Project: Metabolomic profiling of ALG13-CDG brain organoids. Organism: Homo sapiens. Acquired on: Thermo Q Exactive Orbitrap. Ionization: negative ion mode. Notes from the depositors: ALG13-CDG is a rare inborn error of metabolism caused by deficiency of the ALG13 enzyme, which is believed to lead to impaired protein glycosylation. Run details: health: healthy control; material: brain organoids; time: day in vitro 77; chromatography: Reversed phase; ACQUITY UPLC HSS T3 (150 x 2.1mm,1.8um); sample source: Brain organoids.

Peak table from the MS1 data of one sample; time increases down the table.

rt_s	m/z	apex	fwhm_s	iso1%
764	119.035	5.5e6	8	-
764	100.934	5.4e6	5	-
764	139.040	4.3e5	14	-
765	113.025	6.5e5	50	-
765	155.002	8.2e6	16	-
766	200.002	4.4e5	10	-
768	100.934	5.6e6	216	-
769	117.019	3.6e6	31	-
771	103.040	6.8e6	208	-
773	246.171	5.2e5	71	-
776	212.075	1.3e7	39	-
776	87.009	1.1e7	6	-
776	117.019	4.7e6	8	-
776	119.035	5.1e6	8	-
776	139.040	4.6e5	36	-
778	132.924	3.7e6	141	-
778	127.040	9.4e5	82	-
778	118.030	8.2e5	433	-
779	119.035	4.7e6	9	-
779	144.067	1.3e6	45	-
779	186.077	5.9e5	68	-
779	88.049	7.0e6	68	2
779	94.981	3.0e6	321	-
782	169.017	1.4e6	362	-
782	157.051	4.3e5	103	-
782	89.050	7.4e5	63	-
783	158.082	2.3e6	41	-
785	274.166	9.1e5	25	18
785	169.048	3.7e6	65	-
785	103.004	1.8e6	23	-
786	130.944	1.2e7	11	-
786	155.002	7.4e6	190	-
790	117.019	8.9e6	14	-
791	87.009	9.7e6	8	-
792	117.019	1.3e7	2	-
793	119.035	4.4e6	8	-
794	112.986	8.2e6	14	-
796	112.986	1.0e7	2	-
797	158.893	6.4e5	10	-
798	150.056	8.8e5	220	-
798	261.073	5.5e5	17	-
800	119.035	4.3e6	12	-
800	99.009	1.2e6	24	-
801	154.088	3.8e6	73	-
801	73.030	1.6e6	30	-
801	141.056	9.7e5	7	-
803	226.978	2.2e6	9	5
803	194.989	1.6e6	13	-
803	213.911	4.7e5	13	-
804	212.911	4.1e6	14	-
804	174.986	1.2e6	15	-
805	212.075	1.3e7	30	-
805	199.022	8.6e5	17	-
807	118.927	5.5e5	8	-
807	247.057	5.5e5	15	-
809	172.098	3.7e6	161	-
809	118.927	5.8e5	3	-
812	158.893	5.5e5	10	-
812	133.014	9.0e6	9	-
813	258.207	6.6e5	64	-
813	130.944	1.1e7	13	-
814	196.013	4.9e5	13	-
815	115.040	1.1e7	10	-
815	118.927	5.7e5	226	-
816	210.029	5.3e5	13	-
818	115.040	1.2e7	2	-
818	117.019	1.0e7	8	-
819	115.040	1.5e7	6	-
819	175.036	6.6e5	12	-
819	154.948	5.9e5	100	-
819	132.030	5.2e5	13	-
819	190.054	4.2e5	12	-
820	147.030	1.2e7	7	-
820	115.004	1.8e6	7	-
821	87.009	8.2e6	8	-
821	145.087	3.1e6	42	-
821	186.974	7.5e5	101	-
821	125.024	5.6e5	16	-
823	244.155	4.6e5	144	-
823	130.944	1.0e7	24	-
823	115.004	2.7e6	3	-
823	228.197	5.9e5	57	17
824	181.010	4.9e5	95	-
825	119.035	4.6e6	23	-
827	108.996	1.6e6	224	-
828	87.009	8.0e6	98	-
828	131.035	3.3e6	22	5
829	212.075	1.3e7	34	-
830	161.046	1.4e7	3	-
830	115.004	8.2e6	5	-
832	129.020	9.7e6	9	-
833	119.035	5.5e6	24	-
833	85.030	8.8e5	50	-
834	179.035	6.9e5	21	-
834	243.048	5.3e5	12	-
834	133.012	1.2e6	9	-
834	71.014	5.9e5	14	-
835	236.999	4.9e5	16	-
835	154.996	4.7e5	17	-
836	115.004	1.2e7	7	4
836	215.017	1.5e6	16	-
836	163.025	1.1e6	24	-
837	129.019	1.3e7	10	-
837	149.034	9.0e5	15	-
838	129.020	1.2e7	2	6
838	116.929	1.4e7	3	-
838	229.033	9.7e5	18	-
840	232.939	1.2e6	24	-
841	116.929	1.5e7	6	-
841	145.014	4.1e6	7	-
841	143.071	1.7e6	82	-
842	604.071	8.5e5	10	20
842	147.034	4.7e5	12	-
842	133.017	9.9e5	6	-
842	174.045	6.8e5	6	-
842	587.031	5.8e5	10	-
843	565.049	3.9e6	12	16
844	175.044	1.3e7	3	3
844	112.041	7.1e5	14	-
845	212.075	1.5e7	5	-
845	130.051	7.6e6	12	5
845	145.014	7.4e6	3	-
845	273.966	3.1e6	12	6
845	256.044	2.1e6	10	9
845	114.020	1.4e6	13	-
845	156.030	8.5e5	12	-
845	196.023	7.7e5	10	-
845	246.955	7.2e5	19	-
845	88.041	6.9e5	13	-
845	71.014	5.9e5	7	-
845	278.025	4.6e5	9	-
845	312.070	4.3e5	12	-
847	212.075	1.2e7	4	-
847	145.014	1.1e7	2	-
848	628.057	9.0e5	11	-
849	606.075	1.1e7	10	18
849	287.981	1.3e6	14	-
850	116.929	1.3e7	3	-
850	210.038	6.6e5	13	-
850	144.067	1.2e6	17	-
850	253.069	7.1e5	18	-
850	170.046	5.4e5	14	-
853	152.986	2.9e6	12	-
854	197.043	4.8e6	32	-
854	116.929	1.5e7	8	-
854	147.030	1.4e7	6	-
855	101.024	1.4e7	7	-
856	119.035	4.9e6	6	-
857	130.087	5.5e5	49	-
857	145.011	4.7e5	8	-
858	202.072	9.4e5	14	-
858	254.103	8.6e5	17	-
860	283.043	8.0e5	14	-
860	119.035	5.3e6	6	-
860	149.009	9.5e5	23	-
860	198.077	4.5e5	27	-
861	200.950	1.4e6	17	-
862	244.939	4.3e6	18	-
862	118.999	1.0e6	33	-
862	248.999	7.5e5	16	-
862	264.973	4.2e5	14	-
863	313.017	1.1e6	12	-
863	245.939	4.8e5	15	-
864	145.017	5.9e5	12	-
864	355.947	4.9e5	15	-
864	166.996	6.9e6	17	-
864	227.017	9.8e5	19	-
864	218.067	5.4e5	13	-
865	168.981	9.2e5	13	-
867	130.944	9.4e6	25	-
867	143.035	8.0e5	22	-
867	189.077	6.6e5	35	-
868	147.030	5.4e6	3	-
869	136.077	6.2e5	214	-
870	101.025	1.4e7	2	-
871	115.004	5.3e6	2	-
871	243.051	8.5e5	15	-
873	210.008	8.8e5	17	-
874	130.944	1.0e7	5	-
874	115.004	6.6e6	2	5
875	159.030	3.7e6	16	7
875	173.009	1.2e6	25	-
875	71.014	5.1e5	43	-
876	130.944	1.0e7	3	-
877	197.007	7.3e5	14	-
878	115.004	7.0e6	12	-
878	125.061	4.2e5	45	-
878	130.944	1.1e7	19	-
879	194.013	6.3e6	14	-
879	145.051	2.4e6	46	7
879	96.960	8.5e6	8	-
879	130.051	2.4e6	16	6
879	201.077	5.6e5	19	-
879	188.093	4.6e5	22	-
881	131.071	1.6e6	34	-
883	293.938	1.5e6	12	-
884	182.997	8.1e5	10	-
885	133.014	1.6e7	3	-
885	147.020	6.8e5	40	-
885	118.942	4.6e5	19	-
